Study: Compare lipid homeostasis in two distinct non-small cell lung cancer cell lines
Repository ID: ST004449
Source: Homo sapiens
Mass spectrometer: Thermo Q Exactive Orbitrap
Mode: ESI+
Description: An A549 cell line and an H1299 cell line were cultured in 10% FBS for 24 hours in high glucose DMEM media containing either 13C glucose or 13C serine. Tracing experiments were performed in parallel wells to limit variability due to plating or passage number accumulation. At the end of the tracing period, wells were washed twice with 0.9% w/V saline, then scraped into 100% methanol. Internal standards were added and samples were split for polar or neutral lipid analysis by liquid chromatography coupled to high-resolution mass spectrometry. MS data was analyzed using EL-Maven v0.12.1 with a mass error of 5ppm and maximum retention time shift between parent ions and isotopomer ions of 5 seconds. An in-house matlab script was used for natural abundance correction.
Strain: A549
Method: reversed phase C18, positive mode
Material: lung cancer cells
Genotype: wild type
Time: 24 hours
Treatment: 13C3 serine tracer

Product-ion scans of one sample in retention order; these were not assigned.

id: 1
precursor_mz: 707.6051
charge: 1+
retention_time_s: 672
mz: [91.9914,184.0731,185.0762,186.0775,347.9380,699.5191,707.6046]
I: [0.81,8.31,2.13,1.98,0.52,0.62,100.00]

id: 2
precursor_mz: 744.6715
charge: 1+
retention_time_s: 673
mz: [59.0605,60.0557,184.0723]
I: [6.75,100.00,2.93]

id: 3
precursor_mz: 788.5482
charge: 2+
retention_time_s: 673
mz: [55.0544,57.0700,67.0542,69.0698,71.0854,81.0696,83.0852,85.1010,95.0853,97.1011,109.1009,120.9658,121.1008,123.1167,135.1167,184.0733,211.0076,339.2868,350.2684,578.5198,600.5056,603.5329]
I: [8.76,19.73,20.64,18.49,17.74,28.74,18.19,11.49,33.28,12.65,21.15,27.61,13.68,11.80,7.50,10.93,64.55,7.14,7.23,10.19,6.81,100.00]

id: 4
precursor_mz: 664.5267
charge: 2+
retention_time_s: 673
mz: [86.0963,124.9997,184.0731]
I: [7.21,2.29,100.00]

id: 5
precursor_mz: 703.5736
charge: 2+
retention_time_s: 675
mz: [86.0962,124.9993,184.0731]
I: [7.24,3.20,100.00]

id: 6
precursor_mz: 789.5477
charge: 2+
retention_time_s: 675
mz: [55.0544,57.0700,67.0541,69.0697,71.0854,81.0697,83.0854,93.0697,95.0854,97.1010,109.1012,120.9659,121.1009,123.1168,135.1168,163.1485,184.0731,211.0078,341.3044,601.5164,603.5342,604.5365]
I: [10.00,21.77,36.25,20.83,19.75,40.23,16.08,11.41,50.78,18.20,29.57,9.00,17.69,12.98,12.87,10.25,100.00,32.40,9.36,25.05,74.66,75.15]

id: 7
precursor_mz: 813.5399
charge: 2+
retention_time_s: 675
mz: [57.0701,67.0542,69.0698,71.0855,79.0542,81.0698,83.0854,85.1010,91.0542,95.0854,109.1011,120.9660,133.1011,184.0731,207.9976,211.0078,341.3045,342.3072,603.5346,625.5137,627.5358,628.5385]
I: [11.51,10.66,7.87,10.05,8.64,14.42,8.84,9.70,7.78,16.08,7.10,31.18,8.29,8.11,6.77,100.00,28.78,10.45,11.94,8.96,10.02,14.03]

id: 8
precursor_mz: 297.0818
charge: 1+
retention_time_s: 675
mz: [73.0468,91.0572,225.0426,265.0190,266.9980,281.0499,283.0298]
I: [11.55,16.92,14.56,6.88,16.43,51.81,100.00]

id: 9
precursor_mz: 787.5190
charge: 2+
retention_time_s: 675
mz: [57.0700,67.0542,69.0695,71.0854,81.0698,83.0854,85.1008,95.0854,97.1012,109.1009,113.0310,120.9658,135.1170,184.0726,207.9988,210.0035,211.0078,350.9948,356.0474,446.5393,577.5143,599.4996]
I: [7.16,2.75,2.78,4.97,5.91,5.01,2.65,3.98,3.33,4.32,9.38,33.52,3.22,4.70,3.10,3.10,100.00,2.74,2.43,2.53,14.15,5.78]

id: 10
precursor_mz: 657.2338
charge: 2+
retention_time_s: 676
mz: [60.0445,105.0699,121.0282,126.0549,138.0547,144.0654,166.0496,167.0336,168.0653,179.0342,186.0758,196.0604,197.0441,204.0862,214.0693,215.0544,232.0807,256.0805,274.0914,292.1026,358.3106,384.3240]
I: [20.70,13.96,35.60,28.15,34.35,36.23,9.10,43.75,16.30,18.15,60.79,10.30,35.21,35.62,12.78,10.66,11.34,18.21,100.00,17.42,16.02,12.02]

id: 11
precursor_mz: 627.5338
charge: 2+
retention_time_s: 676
mz: [55.0544,57.0700,67.0542,69.0698,71.0854,79.0541,81.0697,83.0854,85.1009,91.0540,93.0697,95.0854,97.1012,105.0697,109.1010,119.0853,123.1167,131.0854,133.1011,203.1782,341.3040,627.5324]
I: [21.89,81.98,50.44,30.32,72.17,28.59,61.77,28.10,46.90,54.25,34.35,78.91,23.71,31.67,36.35,47.46,16.70,17.54,27.00,21.02,100.00,28.17]

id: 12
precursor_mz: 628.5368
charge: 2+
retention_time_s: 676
mz: [55.0543,57.0700,67.0542,69.0697,71.0854,79.0542,81.0697,83.0859,85.1007,91.0542,93.0699,95.0854,97.1011,105.0696,109.1010,119.0853,123.1167,131.0851,203.1787,341.3034,342.3074,628.5338]
I: [19.35,100.00,43.21,41.16,86.67,41.50,69.63,29.69,54.15,44.31,24.89,92.38,30.93,33.15,30.52,38.38,18.52,18.80,21.70,59.52,60.45,34.01]

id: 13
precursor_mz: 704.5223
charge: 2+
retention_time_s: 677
mz: [86.0963,124.9996,184.0731,185.0767]
I: [8.13,3.73,100.00,8.07]

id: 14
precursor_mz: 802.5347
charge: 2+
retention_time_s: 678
mz: [57.0701,67.0542,81.0696,83.0853,86.0963,91.9978,93.0698,95.0854,120.9657,121.1009,146.9816,150.6102,184.0732,211.0078,259.4396,311.2574,482.6283,597.4854,608.6674,619.4678,710.8583,743.4606]
I: [5.09,6.14,7.91,6.38,49.63,6.11,8.01,8.72,6.20,4.48,100.00,4.76,29.61,15.30,4.65,5.72,5.26,13.18,5.43,90.97,5.06,6.58]

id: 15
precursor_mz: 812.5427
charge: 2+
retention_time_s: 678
mz: [57.0699,67.0542,71.0854,79.0540,81.0697,83.0854,85.1010,88.0392,91.0540,95.0854,105.0697,109.1009,119.0854,120.9659,121.1014,146.9813,203.1785,209.0020,210.0046,264.2676,341.3045,627.5316]
I: [28.93,22.74,35.72,18.15,40.77,20.21,28.66,15.77,20.48,47.53,19.40,19.87,22.78,16.96,14.76,19.18,15.70,15.31,21.41,52.69,100.00,78.52]

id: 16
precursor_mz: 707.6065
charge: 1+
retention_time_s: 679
mz: [86.0961,91.9975,124.9998,184.0730,185.0768,186.0775,707.6043]
I: [5.11,1.60,3.14,74.37,14.55,6.75,100.00]

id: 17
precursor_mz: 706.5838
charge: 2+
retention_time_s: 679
mz: [86.0962,124.9997,184.0731,185.0766,186.0774]
I: [7.34,3.74,100.00,15.78,2.66]

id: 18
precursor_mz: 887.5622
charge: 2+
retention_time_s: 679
mz: [67.0542,69.0699,71.0854,81.0696,83.0852,85.1010,95.0853,97.1011,109.1010,203.0520,265.0080,283.0182,341.3033,605.5477,627.5317]
I: [2.58,2.26,4.80,3.90,4.04,3.71,7.37,4.04,3.07,3.25,4.49,100.00,6.26,13.17,5.65]

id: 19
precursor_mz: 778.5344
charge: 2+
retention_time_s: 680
mz: [57.0700,67.0542,69.0697,71.0855,74.0963,81.0698,83.0853,86.0962,93.0699,95.0853,97.1009,109.1011,111.1163,121.1012,135.1164,146.9815,184.0732,573.4889,592.5319,595.4685,719.4509,778.5361]
I: [3.88,5.94,7.99,3.48,4.24,9.77,7.81,34.99,3.70,14.04,4.50,4.26,3.27,5.07,3.55,100.00,64.31,14.09,3.42,49.58,3.73,4.59]

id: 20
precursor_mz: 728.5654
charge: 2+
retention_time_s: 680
mz: [71.0727,86.0963,87.0996,95.0852,146.9815,147.9846,184.0729,215.4508,282.2693,505.5078,543.4906,544.4968,545.5003,668.4850,669.3882,669.4931,728.5665]
I: [3.19,38.89,6.05,2.65,51.61,3.47,24.62,2.20,3.12,4.41,3.01,19.79,100.00,2.40,2.42,40.04,2.39]

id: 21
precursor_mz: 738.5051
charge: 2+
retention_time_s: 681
mz: [55.0544,67.0543,69.0698,79.0541,81.0697,83.0853,91.0541,93.0700,95.0855,105.0697,107.0854,109.1008,119.0853,121.1006,133.1008,135.1165,184.0734,203.1790,237.2200,311.2577,330.2784,597.4864]
I: [14.82,31.45,26.73,22.84,41.67,24.11,18.52,28.91,44.51,22.95,16.37,14.04,23.88,30.47,16.11,22.02,17.11,15.10,13.90,100.00,12.57,88.33]

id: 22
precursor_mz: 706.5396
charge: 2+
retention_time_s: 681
mz: [60.0809,86.0962,124.9997,184.0731,185.0767,186.0774]
I: [2.13,8.10,3.74,100.00,16.80,3.14]

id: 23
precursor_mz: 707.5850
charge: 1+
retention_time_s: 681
mz: [86.0963,124.9995,184.0730,185.0767,186.0775]
I: [9.11,4.36,100.00,24.23,11.59]

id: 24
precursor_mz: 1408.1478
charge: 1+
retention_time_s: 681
mz: [124.9996,184.0730,185.0764]
I: [7.03,100.00,4.91]

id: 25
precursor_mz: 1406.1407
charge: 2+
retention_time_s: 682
mz: [124.9995,184.0730]
I: [5.44,100.00]

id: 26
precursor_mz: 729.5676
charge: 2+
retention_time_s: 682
mz: [71.0729,86.0962,87.0997,95.0850,102.6630,102.9037,103.3579,121.1200,146.9815,147.9847,153.7593,184.0735,194.2126,351.4562,429.9769,506.5135,544.4944,545.5026,546.5053,669.4940,670.4937,700.3044]
I: [4.06,48.36,11.22,4.43,3.75,3.78,3.96,3.64,60.06,4.58,3.67,22.61,4.71,5.11,3.94,4.80,17.66,28.93,100.00,6.67,49.83,4.36]

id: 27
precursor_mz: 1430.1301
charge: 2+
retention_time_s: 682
mz: [119.9550,146.9816,174.1018,198.0887,426.6474,502.4925,542.4899,543.4149,543.4929,544.4972,545.4999,666.4814,667.4855,668.4878,669.4900,696.3867,703.8850,725.5552,726.5567,727.5638,728.5613,1087.6920]
I: [2.54,31.35,2.76,4.57,2.55,4.19,100.00,3.54,48.80,60.89,5.73,79.69,41.26,50.44,3.56,3.43,2.98,36.08,19.57,27.00,4.45,2.90]

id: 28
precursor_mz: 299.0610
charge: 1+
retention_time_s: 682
mz: [65.0224,66.0039,73.0467,91.0573,258.7737,267.0174,268.9937,283.0475,285.0269,299.0615]
I: [4.97,4.07,11.22,10.81,5.58,11.07,15.36,42.36,100.00,22.86]

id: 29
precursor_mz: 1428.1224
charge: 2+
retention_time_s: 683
mz: [146.9814,198.0874,280.2619,502.4978,542.4896,666.4814,666.5962,667.4788,725.5549,1199.6141]
I: [17.18,2.08,2.30,4.06,100.00,87.84,3.54,3.21,39.18,2.19]

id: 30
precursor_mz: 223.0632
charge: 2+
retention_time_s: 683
mz: [223.0632,225.0423,227.0216]
I: [9.58,100.00,12.26]
